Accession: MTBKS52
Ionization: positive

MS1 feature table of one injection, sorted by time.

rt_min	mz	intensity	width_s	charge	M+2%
17.88	314.818	3.7e1	5	-	-
17.88	217.862	3.2e1	4	-	-
17.88	436.709	1.9e1	4	-	-
17.88	356.834	1.9e1	3	-	-
17.88	576.651	1.1e1	3	-	-
17.89	477.715	1.3e1	3	-	-
17.90	252.920	1.0e1	5	-	-
17.91	420.784	4.5e1	7	-	-
17.91	140.957	3.3e1	5	-	-
17.91	296.855	1.4e1	4	-	-
17.91	158.006	1.1e1	3	-	-
17.92	112.960	4.6e1	8	-	-
17.92	139.965	4.0e1	5	-	-
17.92	223.995	3.7e1	6	-	-
17.92	117.939	2.4e1	14	-	-
17.92	494.818	2.2e1	3	-	-
17.92	153.002	2.1e1	6	-	-
17.92	183.992	1.8e1	3	-	-
17.93	275.891	4.4e1	9	-	-
17.93	110.520	3.3e1	10	-	-
17.93	140.999	1.8e1	2	-	-
17.93	291.868	1.8e1	4	-	-
17.93	294.865	1.5e1	4	-	-
17.94	138.997	2.6e1	5	-	-
17.94	126.960	2.5e1	3	-	-
17.94	109.022	1.8e1	11	-	-
17.94	287.890	4.0e1	6	-	-
17.94	156.967	3.7e1	18	-	-
17.94	449.793	1.5e1	3	-	-
17.94	257.891	1.1e1	5	-	-
17.95	129.959	2.0e1	7	-	-
17.95	379.863	1.0e1	8	-	-
17.96	351.878	1.7e1	5	-	-
17.96	180.992	1.0e1	4	-	-
17.97	236.946	2.9e1	5	-	-
17.97	144.985	2.6e1	13	-	-
17.97	410.775	2.0e1	4	-	-
17.97	127.457	1.4e1	5	-	-
17.97	340.842	1.0e1	3	-	-
17.98	125.470	1.9e1	15	-	-
